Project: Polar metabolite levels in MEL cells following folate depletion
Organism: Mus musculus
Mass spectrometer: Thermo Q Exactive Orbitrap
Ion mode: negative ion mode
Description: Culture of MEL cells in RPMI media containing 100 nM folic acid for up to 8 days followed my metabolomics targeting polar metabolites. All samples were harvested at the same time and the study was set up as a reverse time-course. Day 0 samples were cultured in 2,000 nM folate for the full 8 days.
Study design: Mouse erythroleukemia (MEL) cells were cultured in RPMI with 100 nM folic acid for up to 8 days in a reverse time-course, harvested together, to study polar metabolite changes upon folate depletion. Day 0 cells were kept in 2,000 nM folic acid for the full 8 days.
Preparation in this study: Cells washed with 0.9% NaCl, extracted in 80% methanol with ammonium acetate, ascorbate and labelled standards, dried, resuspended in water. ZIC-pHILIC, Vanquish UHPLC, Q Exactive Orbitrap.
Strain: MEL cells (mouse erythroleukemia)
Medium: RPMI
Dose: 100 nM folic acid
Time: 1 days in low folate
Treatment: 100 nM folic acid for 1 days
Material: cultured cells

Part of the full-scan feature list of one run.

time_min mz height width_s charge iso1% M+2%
2.85 177.093 2.6e4 56 - - -
2.85 237.150 2.6e4 28 - - -
2.85 83.025 2.4e4 32 - - -
2.87 115.040 4.0e5 19 1 6 -
2.87 154.960 2.8e4 97 - - -
2.87 129.039 2.4e4 18 - - -
2.90 233.104 8.2e4 41 - - -
2.90 141.020 4.0e4 19 - - -
2.90 207.140 3.5e4 51 - - -
2.90 132.049 2.6e4 88 - - -
2.90 381.205 2.4e4 19 - - -
2.92 370.870 6.5e4 26 - - -
2.92 292.892 4.9e4 32 - - -
2.92 233.925 4.3e4 32 - - -
2.92 94.950 2.7e4 16 - - -
2.92 210.114 2.5e4 19 - - -
2.95 188.987 7.0e4 10 - - -
2.95 237.077 6.6e4 193 - - -
2.95 192.043 5.0e4 20 - - -
2.95 780.579 2.8e4 12 - - -
2.95 208.935 2.3e4 40 - - -
2.97 232.925 3.2e5 7 - - -
2.97 194.940 1.1e5 7 - - -
2.97 173.958 9.9e4 45 - - -
2.97 254.907 3.9e4 41 - - -
2.97 180.016 3.1e4 61 - - -
2.97 235.135 2.4e4 35 - - -
2.99 126.002 2.5e4 15 - - -
2.99 193.088 2.4e4 44 - - -
3.02 190.055 4.7e5 22 1 8 -
3.02 158.083 1.0e5 42 - - -
3.02 133.087 7.8e4 29 - - -
3.02 188.093 6.4e4 37 - - -
3.02 85.066 3.8e4 20 - - -
3.02 99.045 3.8e4 57 - - -
3.02 108.997 3.3e4 9 - - -
3.02 460.178 3.2e4 13 - - -
3.02 279.125 2.8e4 50 - - -
3.02 185.040 2.7e4 19 - - -
3.02 150.002 2.5e4 34 - - -
3.02 257.079 2.4e4 13 - - -
3.04 194.906 2.4e5 127 - - -
3.04 273.092 7.8e4 39 - - -
3.04 313.130 2.3e4 13 - - -
3.07 146.966 5.5e4 29 - - -
3.07 149.028 4.2e4 18 - - -
3.07 234.151 2.6e4 37 - - -
3.09 98.949 2.3e5 10 - - -
3.09 100.946 9.1e4 10 - - -
3.09 261.150 2.7e4 101 - - -
3.12 105.056 7.6e4 10 - - -
3.12 235.954 3.3e4 66 - - -
3.14 148.026 3.4e4 101 - - -
3.14 78.967 3.3e4 31 - - -
3.14 220.179 3.2e4 107 - - -
3.14 235.109 3.0e4 23 - - -
3.14 168.078 2.9e4 9 - - -
3.14 136.052 2.6e4 13 - - -
3.14 308.297 2.5e4 6 - - -
3.14 432.183 2.3e4 13 - - -
3.17 116.960 5.0e5 16 - - -
3.17 205.036 4.1e5 25 1 9 -
3.17 161.046 3.9e5 19 - - -
3.17 95.025 3.7e4 13 - - -
3.17 215.104 3.4e4 31 - - -
3.17 353.073 3.3e4 9 - - -
3.17 391.006 3.0e4 9 - - -
3.17 133.992 2.8e4 12 - - -
3.17 379.053 2.3e4 10 - - -
3.19 186.114 1.5e5 25 - - -
3.19 375.032 1.2e5 13 1 22 -
3.19 250.948 6.2e4 232 - - -
3.19 95.986 3.0e4 29 - - -
3.19 215.039 2.6e4 13 - - -
3.21 176.021 2.1e5 15 2 20 -
3.21 162.903 6.4e4 10 - - -
3.21 221.104 2.5e4 12 - - -
3.24 127.030 3.9e5 12 - - -
3.24 131.035 1.2e5 35 - - -
3.24 201.125 6.3e4 29 - - -
3.24 164.900 4.8e4 12 - - -
3.24 215.013 3.5e4 28 - - -
3.24 223.135 3.1e4 126 - - -
3.24 116.983 3.0e4 72 - - -
3.24 297.048 2.3e4 12 - - -
3.26 176.039 3.2e5 23 1 7 -
3.26 146.029 6.9e4 21 - - -
3.26 138.988 5.5e4 189 - - -
3.26 255.125 3.4e4 12 - - -
3.31 130.015 1.7e5 13 - - -
3.31 220.937 7.4e4 181 - - -
3.31 126.056 2.7e4 127 - - -
3.31 310.177 2.3e4 21 - - -
3.34 199.955 2.4e4 6 - - -
3.36 229.039 3.3e4 12 - - -
3.36 267.091 2.8e4 25 - - -
3.36 183.034 2.4e4 6 - - -
3.36 185.028 2.4e4 51 - - -
3.39 117.056 2.6e5 31 - - -
3.39 257.031 1.2e5 16 - - -
3.39 129.024 2.9e4 12 - - -
3.41 132.930 7.4e4 104 - - -
3.41 764.519 4.0e4 12 - - -
3.41 174.013 2.6e4 16 - - -
3.43 135.945 4.2e5 78 - - -
3.43 152.987 5.3e4 12 - - -
3.43 169.000 3.7e4 15 - - -
3.43 95.006 3.2e4 97 - - -
3.46 184.968 8.9e4 210 - - -
3.48 114.937 1.7e5 92 - - -
3.48 125.900 4.2e4 34 - - -
3.48 162.013 3.5e4 12 - - -
3.48 94.950 3.2e4 57 - - -
3.48 153.067 3.0e4 22 - - -
3.48 314.888 2.7e4 28 - - -
3.48 133.042 2.7e4 21 - - -
3.48 244.986 2.5e4 19 - - -
3.51 145.051 1.6e5 26 - - -
3.51 220.029 7.2e4 22 - - -
3.51 183.067 6.8e4 18 - - -
3.51 154.037 3.1e4 101 - - -
3.51 125.025 2.7e4 19 - - -
3.53 96.978 4.0e5 13 - - -
3.53 130.932 1.4e5 98 - - -
3.53 231.136 6.4e4 38 - - -
3.53 392.121 6.1e4 34 - - -
3.53 125.900 5.0e4 9 - - -
3.53 276.019 3.4e4 16 - - -
3.53 129.024 3.0e4 10 - - -
3.53 267.145 2.6e4 9 - - -
3.53 177.092 2.4e4 15 - - -
3.56 98.025 2.0e5 21 - - -
3.56 170.997 9.3e4 227 - - -
3.56 310.903 8.8e4 9 - - -
3.56 198.151 2.4e4 57 - - -
3.58 232.925 2.8e5 6 - - -
3.58 154.948 1.1e5 10 - - -
3.58 370.870 1.0e5 6 - - -
3.58 194.940 9.7e4 7 - - -
3.58 195.906 4.5e4 171 - - -
3.58 254.907 3.7e4 9 - - -
3.58 265.042 3.0e4 10 - - -
3.58 383.061 2.4e4 7 - - -
3.61 255.089 2.2e5 23 - - -
3.61 281.090 1.0e5 16 - - -
3.61 244.048 3.0e4 16 - - -
3.61 215.013 3.0e4 22 - - -
3.61 212.021 2.7e4 47 - - -
3.61 716.528 2.4e4 12 - - -
3.63 290.064 1.7e5 13 - - -
3.63 227.068 1.7e5 15 - - -
3.63 263.045 8.6e4 16 - - -
3.63 249.050 5.6e4 15 - - -
3.63 144.067 4.7e4 66 - - -
3.63 132.868 4.2e4 62 - - -
3.63 136.949 2.7e4 31 - - -
3.63 342.168 2.4e4 37 - - -
3.63 237.150 2.3e4 32 - - -
3.65 137.036 1.1e5 32 - - -
3.65 138.056 5.6e4 32 - - -
3.65 204.034 3.0e4 18 - - -
3.65 309.281 2.7e4 134 - - -
3.65 94.957 2.7e4 31 - - -
3.68 198.955 1.5e5 219 - - -
3.68 150.056 9.8e4 16 - - -
3.68 143.035 4.1e4 159 - - -
3.68 190.049 3.7e4 10 - - -
3.68 203.020 3.5e4 22 - - -
3.68 210.114 2.6e4 40 - - -
3.70 213.514 4.4e4 25 - - -
3.70 184.062 2.5e4 29 - - -
3.73 115.077 3.5e5 19 - - -
3.73 159.067 2.4e5 16 1 8 -
3.73 129.024 3.6e4 13 - - -
3.73 165.056 2.6e4 19 - - -
3.73 308.297 2.5e4 41 - - -
3.73 346.057 2.4e4 26 - - -
3.75 125.036 7.0e4 23 - - -
3.75 133.015 6.6e4 59 - - -
3.75 139.938 3.5e4 151 - - -
3.75 268.237 2.7e4 82 - - -
3.75 310.879 2.7e4 85 - - -
3.75 297.281 2.3e4 72 - - -
3.78 213.012 1.1e5 35 - - -
3.78 191.083 5.1e4 26 - - -
3.78 125.900 4.3e4 16 - - -
3.78 129.024 3.4e4 15 - - -
3.78 323.151 3.4e4 45 - - -
3.78 153.031 2.4e4 12 - - -
3.80 85.030 4.9e5 50 - - -
3.80 122.025 6.8e4 45 - - -
3.80 206.950 5.0e4 133 - - -
3.80 127.040 4.4e4 88 - - -
3.80 260.130 2.6e4 25 - - -
3.80 299.914 2.5e4 18 - - -
3.83 133.992 9.0e4 18 - - -
3.83 177.023 3.4e4 22 - - -
3.83 238.010 2.4e4 50 - - -
3.85 213.114 3.1e4 23 - - -
3.85 289.094 2.6e4 38 - - -
3.85 150.002 2.4e4 12 - - -
3.85 137.967 2.3e4 10 - - -
3.87 192.034 2.3e5 35 - - -
3.87 303.201 3.6e4 180 - - -
3.90 234.151 2.6e4 35 - - -
3.90 128.045 2.5e4 22 - - -
3.90 348.030 2.4e4 21 - - -
3.92 185.010 1.1e5 21 - - -
3.92 166.023 5.4e4 236 - - -
3.92 162.961 5.4e4 145 - - -
3.92 125.900 3.7e4 7 - - -
3.92 241.073 2.9e4 10 - - -
3.95 276.932 5.3e4 195 - - -
3.95 349.243 4.8e4 114 - - -
3.95 212.166 2.9e4 92 - - -
3.95 78.967 2.6e4 22 - - -
3.97 96.978 4.2e5 18 - - -
3.97 168.082 6.2e4 235 - - -
3.97 225.187 6.1e4 137 - - -
3.97 109.942 4.6e4 159 - - -
3.97 257.925 4.0e4 85 - - -
3.97 185.112 2.8e4 104 - - -
3.97 102.990 2.8e4 22 - - -
3.97 155.108 2.8e4 114 - - -
3.97 144.031 2.6e4 21 - - -
3.97 129.039 2.6e4 57 - - -
3.97 154.015 2.5e4 19 - - -
4.00 298.915 1.1e5 95 - - -
4.00 297.048 2.9e4 44 - - -
4.00 113.061 2.5e4 7 - - -
4.00 294.905 2.5e4 66 - - -
4.02 339.328 3.3e4 98 - - -
4.02 341.197 3.2e4 84 - - -
4.02 267.145 3.2e4 54 - - -
4.02 255.124 3.0e4 38 - - -
4.02 192.104 3.0e4 170 - - -
4.02 270.216 2.5e4 12 - - -
4.05 124.041 5.5e4 153 - - -
4.05 299.150 2.9e4 107 - - -
4.07 116.960 5.6e5 164 - - -
4.07 157.052 5.2e5 6 - - -
4.07 310.903 4.9e5 10 - - -
4.07 159.068 4.8e5 6 - - -
4.07 136.052 4.7e5 10 - - -
4.07 131.036 4.6e5 6 - - -
4.07 370.870 4.3e5 10 - - -
4.07 175.063 4.3e5 7 - - -
4.07 96.978 4.1e5 6 - - -
4.07 186.079 4.1e5 6 - - -
4.07 194.940 3.7e5 6 - - -
4.07 147.068 3.3e5 6 - - -
4.07 120.057 3.2e5 10 - - -
4.07 173.083 3.1e5 6 - - -
4.07 188.940 3.0e5 204 - - -
4.07 201.089 2.8e5 35 - - -
4.07 154.948 2.7e5 6 - - -
4.07 173.958 2.7e5 6 - - -
4.07 225.090 2.2e5 10 - - -
4.07 187.063 2.2e5 7 - - -
4.07 82.041 1.8e5 13 - - -
4.07 201.078 1.8e5 7 - - -
4.07 123.057 1.7e5 6 - - -
4.07 204.067 1.7e5 21 - - -
4.07 121.041 1.7e5 6 - - -
4.07 204.914 1.7e5 197 - - -
4.07 183.068 1.7e5 9 - - -
4.07 185.083 1.6e5 6 - - -
4.07 92.026 1.5e5 7 - - -
4.07 174.955 1.5e5 9 - - -
4.07 124.052 1.4e5 10 - - -
4.07 204.089 1.3e5 6 - - -
4.07 252.088 1.3e5 25 - - -
4.07 110.036 1.1e5 9 - - -
4.07 217.120 1.1e5 41 - - -
4.07 228.932 1.1e5 101 - - -
4.07 245.031 1.0e5 18 - - -
4.07 251.105 9.8e4 6 - - -
4.07 278.116 9.4e4 6 - - -
4.07 215.094 8.8e4 6 - - -
4.07 226.110 8.2e4 10 - - -
4.07 113.036 8.0e4 15 - - -
4.07 199.062 7.8e4 9 - - -
4.07 151.052 7.7e4 6 - - -
4.07 97.041 7.7e4 7 - - -
4.07 112.041 7.7e4 29 - - -
4.07 91.030 7.5e4 10 - - -
4.07 272.126 7.5e4 29 - - -
4.07 213.078 7.2e4 18 - - -
4.07 220.084 7.2e4 7 - - -
4.07 244.906 7.1e4 116 - - -
4.07 83.025 7.1e4 12 - - -
4.07 81.046 6.9e4 16 - - -
4.07 127.052 6.7e4 6 - - -
4.07 139.052 6.5e4 7 - - -
4.07 153.067 6.4e4 10 - - -
4.07 115.052 6.0e4 12 - - -
4.07 197.083 5.5e4 6 - - -
4.07 462.193 5.2e4 56 - - -
4.07 304.106 5.0e4 15 - - -
4.07 252.074 4.6e4 67 - - -
4.07 185.047 3.9e4 10 - - -
4.07 236.096 3.2e4 10 - - -
4.09 212.003 5.5e4 19 - - -
4.09 395.391 2.9e4 100 - - -
4.12 115.040 3.1e5 35 - - -
4.12 136.992 3.0e4 15 - - -
4.12 323.170 2.9e4 32 - - -
4.12 360.889 2.6e4 70 - - -
4.14 320.897 7.9e4 94 - - -
4.14 94.985 6.5e4 10 - - -
4.14 249.064 6.4e4 21 - - -
4.14 197.959 4.4e4 108 - - -
4.14 371.976 2.4e4 10 - - -
4.17 134.973 5.8e4 153 - - -
4.19 85.030 4.9e5 22 - - -
4.19 256.095 6.3e4 23 - - -
4.19 125.900 5.5e4 9 - - -
4.19 162.023 4.5e4 28 - - -
4.19 127.004 4.2e4 112 - - -
4.19 260.929 3.5e4 95 - - -
4.19 700.534 2.8e4 37 - - -
4.22 179.036 3.9e4 29 - - -
4.22 363.574 3.9e4 35 - - -
4.22 172.098 3.1e4 59 - - -
4.22 314.888 2.3e4 15 - - -
4.24 75.009 3.8e5 10 - - -
4.24 248.081 5.6e4 47 - - -
4.24 279.140 2.7e4 12 - - -
4.24 247.048 2.5e4 12 - - -
4.27 160.062 2.0e5 32 - - -
4.27 187.109 1.6e5 44 1 19 -
4.27 116.935 9.9e4 123 - - -
4.27 242.221 8.4e4 191 - - -
4.27 174.017 7.3e4 201 - - -
4.27 272.884 3.7e4 53 - - -
4.27 156.952 3.4e4 177 - - -
4.27 145.984 3.2e4 116 - - -
4.27 148.026 2.7e4 79 - - -
4.27 205.036 2.5e4 6 - - -
4.29 310.903 1.7e5 6 - - -
4.29 370.870 1.6e5 6 - - -
4.29 194.940 1.5e5 7 - - -
4.29 134.062 1.4e5 23 - - -
4.29 173.958 1.1e5 7 - - -
4.29 155.047 8.4e4 29 - - -
4.29 430.837 6.5e4 9 - - -
4.29 133.016 5.5e4 9 - - -
4.29 150.043 3.5e4 20 - - -
4.29 313.175 2.4e4 16 - - -
4.31 277.182 9.9e4 196 - - -
4.31 258.146 5.0e4 34 - - -
4.31 297.918 3.5e4 87 - - -
4.31 280.904 3.0e4 57 - - -
4.31 280.237 2.7e4 23 - - -
4.31 352.069 2.4e4 7 - - -
4.34 265.036 4.6e4 12 - - -
4.34 220.888 3.9e4 138 - - -
4.34 220.029 3.7e4 29 - - -
4.34 779.571 3.2e4 31 - - -
4.34 220.179 3.0e4 18 - - -
4.34 244.986 2.8e4 29 - - -
4.34 132.049 2.5e4 35 - - -
4.36 75.009 5.0e5 12 - - -
4.36 189.034 3.9e5 32 - - -
4.36 103.040 8.8e4 32 - - -
4.36 200.003 7.7e4 22 - - -
4.36 125.900 5.3e4 28 - - -
4.36 314.137 4.5e4 60 - - -
4.36 153.995 3.2e4 22 - - -
4.36 234.151 2.6e4 15 - - -
4.36 351.222 2.6e4 18 - - -
4.39 85.030 5.2e5 12 - - -
4.39 314.031 6.9e4 200 - - -
4.39 153.020 6.0e4 15 - - -
4.39 160.970 4.5e4 41 - - -
4.39 316.027 3.9e4 170 - - -
4.39 381.375 3.8e4 146 - - -
4.39 241.182 2.9e4 63 - - -
4.41 103.004 3.9e5 23 - - -
4.41 306.030 9.3e4 25 - - -
4.41 142.051 5.7e4 286 - - -
4.41 141.067 3.4e4 48 - - -
4.41 170.102 3.0e4 98 - - -
4.41 215.129 2.7e4 19 - - -
4.41 111.045 2.7e4 19 - - -
4.41 218.115 2.5e4 12 - - -
4.44 191.029 3.7e4 31 - - -
4.44 237.150 3.3e4 39 - - -
4.46 136.020 3.2e5 26 - - -
4.46 371.976 3.2e4 23 - - -
4.46 142.981 2.6e4 9 - - -
4.46 122.033 2.5e4 10 - - -
4.46 268.237 2.5e4 45 - - -
4.46 219.088 2.5e4 19 - - -
4.46 253.032 2.5e4 10 - - -
4.48 310.903 2.1e5 10 - - -
4.48 154.948 1.8e5 9 - - -
4.48 370.870 1.7e5 10 - - -
4.48 296.101 1.5e5 19 - - -
4.48 292.892 1.2e5 10 - - -
